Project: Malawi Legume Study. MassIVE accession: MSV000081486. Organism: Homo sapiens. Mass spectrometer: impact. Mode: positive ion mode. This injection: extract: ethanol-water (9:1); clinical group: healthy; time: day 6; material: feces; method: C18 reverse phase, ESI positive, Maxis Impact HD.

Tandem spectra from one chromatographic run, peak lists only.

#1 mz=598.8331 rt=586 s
       m/z  intensity
---------------------
   90.9762         78
  158.9680        341
  184.8891         88
  187.1175         56
  197.0272         64
  226.9529        999
  252.8916         56
  294.9391        132
  362.9304        215
  398.9434         72
  430.9126         74
  437.9421         64
  559.0382         60
  575.0073         62

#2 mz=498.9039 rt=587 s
       m/z  intensity
---------------------
   90.9770        416
  101.0710         92
  158.9651        242
  159.9744         90
  216.9235         81
  226.9532        999
  227.9644         57
  252.1290         69
  252.8784        161
  294.9602         50
  362.9243        163
  430.9068         64
  496.3199         52
  497.2715         67

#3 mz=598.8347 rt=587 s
       m/z  intensity
---------------------
   90.9762        353
  101.0605         59
  132.9916         72
  158.9655        142
  226.9531        999
  294.9386        136
  320.1833         63
  362.9265        555
  398.0022         58
  430.9171        231
  432.9931         59
  483.3795         68
  532.9714         70
  596.8822         59

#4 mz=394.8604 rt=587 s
       m/z  intensity
---------------------
   81.0686        103
   90.9733        385
  158.9318         71
  158.9641        511
  190.7946        115
  226.9530        999
  227.9630        109
  228.9487         76
  261.1104         73
  324.9874         82
  326.9935        103
  379.3092         85
  393.0041         76
  393.2092        182

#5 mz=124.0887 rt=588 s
       m/z  intensity
---------------------
   83.0606         14
  124.0877        999

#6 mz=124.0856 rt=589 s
       m/z  intensity
---------------------
   81.0428         10
   82.0658         11
   83.0553         23
  107.0579         10
  124.0871        999

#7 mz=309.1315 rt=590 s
       m/z  intensity
---------------------
   80.9479         81
   90.9778         59
  140.0717         64
  218.0914         71
  241.0552         64
  307.1753         64
  309.1339        999

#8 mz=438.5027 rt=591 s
       m/z  intensity
---------------------
  132.9893         59
  141.9682         46
  177.0927         44
  182.8956         52
  200.9575         48
  230.1790         59
  233.0281         57
  253.8959         46
  301.0053         77
  301.1207         72
  321.9210         48
  343.9063         57
  388.9973         61
  438.5022        999

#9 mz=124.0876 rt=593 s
       m/z  intensity
---------------------
  107.0611         11
  124.0870        999

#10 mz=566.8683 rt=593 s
       m/z  intensity
---------------------
   90.9760        223
  158.9658        287
  226.9511        999
  244.9460         55
  294.9325         75
  294.9536         61
  299.3087         61
  310.3133         59
  362.9265        414
  430.9129        289
  447.0871         66
  498.4021         61
  564.6075         89
  564.6602         57

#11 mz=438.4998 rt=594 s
       m/z  intensity
---------------------
  101.0701         90
  135.0059         68
  147.0128         60
  192.0420         82
  226.9498         60
  264.9324         85
  268.9962         96
  336.1285         88
  369.2501         63
  371.1723         60
  398.9911         93
  436.1983         60
  436.4953         85
  438.5031        999

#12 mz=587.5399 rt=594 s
       m/z  intensity
---------------------
   80.9489        103
   90.9760         84
  158.9659        149
  216.9220        154
  226.9446         51
  239.9973         55
  254.9458         55
  294.9421         55
  352.8959         63
  387.2111         55
  525.7852         65
  584.3292         65
  585.8850         80
  587.5483        999

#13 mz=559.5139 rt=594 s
       m/z  intensity
---------------------
   80.9469        112
  144.0768         81
  158.9661        269
  216.9305        112
  226.9017         78
  226.9529        359
  264.1604         78
  270.9395        103
  309.2479         87
  355.9439         81
  435.2688        127
  515.3024        121
  516.3539        115
  559.5159        999

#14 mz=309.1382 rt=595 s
       m/z  intensity
---------------------
   82.9425        599
   90.9796        685
  140.9711        485
  141.9776        485
  172.9983        657
  228.1216        599
  242.9095        657
  262.8917        485
  268.2956        999
  305.7332        485
  307.1519        542
  307.1915        628

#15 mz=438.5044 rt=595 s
       m/z  intensity
---------------------
   90.9749         81
  117.9617         55
  148.0092         57
  164.9922         64
  184.2154         45
  226.9382         55
  242.0350         69
  253.9272         43
  282.1498         71
  304.9897         48
  313.0213         43
  322.9984         50
  436.3518         48
  438.5047        999

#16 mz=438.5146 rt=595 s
       m/z  intensity
---------------------
  106.9538        641
  125.0190        603
  135.0015        811
  226.9486        811
  232.9872        547
  233.0253        565
  270.9614        716
  368.9926        867
  369.9934        641
  371.1576        697
  378.3181        999
  389.9007        603
  396.9885        528
  436.2607        547

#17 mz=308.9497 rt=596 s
       m/z  intensity
---------------------
   90.9771        999
  125.0776        531
  128.9552        829
  134.0732        489
  140.9792        744
  149.1357        744
  175.0292        531
  193.9904        616
  226.9611        935
  242.0543        637
  254.1459        510
  260.0684        616
  263.9315        744
  307.1154        935

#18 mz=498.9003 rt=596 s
       m/z  intensity
---------------------
   90.9769        670
  139.0855         67
  158.9627        227
  162.9978        137
  170.9834         82
  179.0703         67
  226.7849         87
  226.9512        999
  227.0019         70
  228.9567         65
  273.1082         85
  362.9279        125
  430.9189         65
  496.3174        120

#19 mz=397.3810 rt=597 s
       m/z  intensity
---------------------
   90.9755        999
  158.9656        575
  158.9960         75
  184.8862         78
  195.9703         87
  226.9490        508
  243.2093         73
  258.9560         78
  262.1167        125
  268.0965         78
  355.0268         75
  383.3651         99
  395.2188        125
  397.3815        148

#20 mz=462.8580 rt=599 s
       m/z  intensity
---------------------
   90.9762        601
  101.0692         84
  158.9650        643
  226.9210        154
  226.9513        999
  227.9523         67
  228.9602         73
  240.1413         92
  258.9557        109
  259.0023         67
  294.9522         67
  326.8777        123
  394.1228         87
  461.2662         78

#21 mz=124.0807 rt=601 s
       m/z  intensity
---------------------
   83.0606        999

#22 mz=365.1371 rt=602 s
       m/z  intensity
---------------------
   90.9587        180
   90.9759        837
  154.9890         88
  158.9624        802
  162.0152        102
  176.1036        102
  219.1007         78
  226.9520        999
  227.9520        271
  228.0740         85
  251.1257         71
  285.0899         75
  363.1986        176
  365.1376        877

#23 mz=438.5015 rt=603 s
       m/z  intensity
---------------------
   90.9799         41
   99.1002         46
  104.0088         38
  132.9840         46
  135.0025         43
  147.0125         52
  158.9674         62
  168.0010         44
  304.9814         48
  354.9849         51
  364.0390         44
  372.9697         41
  394.9759         71
  438.5006        999

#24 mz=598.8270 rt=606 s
       m/z  intensity
---------------------
   90.9759        286
  132.9852         56
  158.9649        161
  226.9523        999
  257.0156         54
  262.9984         50
  294.9472        111
  362.9241        224
  430.9177        205
  436.0580         45
  460.9152         47
  461.8853         66
  596.3913         96
  597.0818         48

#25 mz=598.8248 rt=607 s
       m/z  intensity
---------------------
   90.9600         58
   90.9778        223
  132.9871        102
  158.9665        250
  226.9529        999
  294.9396        138
  326.9431         63
  362.9252        373
  392.8987         65
  430.9095         76
  483.0322         83
  504.9188         89
  586.9069         65
  596.3900         72

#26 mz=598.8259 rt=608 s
       m/z  intensity
---------------------
   90.9760        401
  158.9631        301
  226.9522        999
  227.9602        190
  294.9376        205
  362.8875         70
  362.9309        375
  394.9545         55
  430.9056        150
  496.8185         49
  533.0074         70
  557.4849         55
  595.3176         53
  596.4677         57

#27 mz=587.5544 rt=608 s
       m/z  intensity
---------------------
   90.9745        115
  154.0642         81
  158.9629         81
  195.9705         71
  216.9210        186
  226.9505        298
  282.2803        115
  287.9796         61
  352.8923        291
  372.9862         61
  379.1082         66
  396.2199         98
  518.9883        107
  587.5490        999

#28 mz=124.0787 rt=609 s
       m/z  intensity
---------------------
   82.0632        469
   83.0580        999
   92.9346        326
  100.9461        448
  107.0595        856

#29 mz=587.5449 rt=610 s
       m/z  intensity
---------------------
   80.9507         58
  177.0520         60
  184.8875         83
  202.0512         67
  216.9238        269
  226.9552        186
  247.0260         54
  255.0641         72
  285.8141         54
  352.8977        110
  354.8945        107
  377.8999         56
  544.9637         58
  587.5512        999

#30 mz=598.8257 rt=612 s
       m/z  intensity
---------------------
   90.9773        156
  158.9658        313
  200.9507         75
  226.9527        999
  259.8975         67
  294.9378        188
  362.8712         69
  362.8942         92
  362.9250        363
  430.9039         63
  430.9262         79
  430.9595         69
  531.4946         73
  533.0111         67

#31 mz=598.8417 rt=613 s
       m/z  intensity
---------------------
   90.9759        210
   92.9815         60
  158.9647        280
  177.0851         60
  226.9510        999
  228.9593         75
  294.9369        216
  362.9249        395
  368.9274         66
  385.1956         69
  430.9176        100
  431.9002         69
  432.9171         66
  467.0262         73

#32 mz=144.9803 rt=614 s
       m/z  intensity
---------------------
  121.9662        999
  123.9656         50
  131.9614        118
  144.9830        232

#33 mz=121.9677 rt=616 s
       m/z  intensity
---------------------
  121.0657         49
  121.9667        999
  122.0979        203
  122.1604         68

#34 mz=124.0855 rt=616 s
       m/z  intensity
---------------------
   83.0600         19
  100.9448          8
  124.0875        999

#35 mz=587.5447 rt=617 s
       m/z  intensity
---------------------
   90.9761         68
  158.9729         52
  177.0518         72
  177.0839         50
  223.0328         50
  226.9559        169
  242.8552         86
  252.9845         52
  421.1838         64
  443.2929         58
  518.9651         52
  544.9974         74
  584.3999         54
  587.5448        999

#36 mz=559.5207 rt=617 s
       m/z  intensity
---------------------
   90.9778         45
  158.9636         33
  216.9224         54
  218.9219         43
  226.9554        162
  273.1672         36
  310.8863         32
  352.9764         37
  354.9017         32
  417.1992         30
  422.9625         30
  496.9184         47
  515.3293         32
  559.5228        999

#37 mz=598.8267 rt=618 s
       m/z  intensity
---------------------
   89.0513         98
  158.9641        652
  200.1219         82
  204.9866         78
  225.9563         73
  226.9539        999
  260.9394         69
  294.9413        112
  362.9256        329
  363.9209         80
  415.1650         69
  430.9264         75
  523.0552        107
  596.6005         89

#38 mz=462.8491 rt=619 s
       m/z  intensity
---------------------
   90.9761        455
  100.9237         40
  135.0848         52
  158.9640        583
  172.9878         34
  191.0144         38
  226.9513        999
  295.0236         33
  315.1758         33
  324.8987         34
  326.8729         59
  418.9901         33
  419.9794         37
  461.3004         51

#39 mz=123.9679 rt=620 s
       m/z  intensity
---------------------
   83.0606        999
   84.1018        438
  107.0582        386

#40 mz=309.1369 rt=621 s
       m/z  intensity
---------------------
   90.9754         72
  107.9648         62
  140.9775         67
  151.0441         42
  158.9693         76
  172.9821         52
  173.0472         62
  200.1164         57
  213.9811         62
  253.1579         57
  282.2547         47
  284.0318         72
  293.2896         47
  309.1333        999

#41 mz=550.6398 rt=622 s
       m/z  intensity
---------------------
  140.9771        236
  141.0751        292
  157.0944        226
  177.1606        245
  196.0714        226
  206.2444        245
  220.1354        226
  251.1474        226
  298.3458        999
  300.3626        264
  322.9448        292
  418.9819        283
  513.0107        264
  548.3561        255

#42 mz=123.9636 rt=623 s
       m/z  intensity
---------------------
   83.0612        695
  123.9662        999

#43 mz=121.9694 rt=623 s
       m/z  intensity
---------------------
   80.0382        103
  121.9668        999

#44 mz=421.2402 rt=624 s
       m/z  intensity
---------------------
   80.9456        455
   90.9767        626
  148.9323        209
  158.9645        388
  215.0689        239
  216.9277        693
  218.9200        261
  221.0555        201
  226.9501        999
  282.9220        231
  290.1308        179
  310.9998        216
  401.9833        201
  419.1679        253

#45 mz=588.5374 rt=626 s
       m/z  intensity
---------------------
  150.9955        111
  158.9594         83
  181.0330        107
  216.9222        152
  226.9551        176
  250.8629        111
  261.0504         86
  310.3047        124
  335.9879        118
  352.8904        135
  383.1397         93
  418.8160         93
  587.0203        100
  588.5417        999

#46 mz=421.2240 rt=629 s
       m/z  intensity
---------------------
  161.0896        194
  190.9734        106
  210.0832        137
  216.9229        557
  218.9241        327
  226.9546        999
  234.0182        124
  288.1536        102
  302.1548        141
  333.0189        133
  340.9713        146
  352.8027        141
  364.1992        150
  419.3131        141

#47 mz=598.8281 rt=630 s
       m/z  intensity
---------------------
   90.9776        164
  158.9660        370
  226.9557        999
  285.0992         71
  294.9477         88
  325.9975         88
  327.0522         78
  362.9253        475
  364.9174         71
  393.0728         71
  401.0107         73
  430.9172        147
  486.9435        120
  595.9210        100
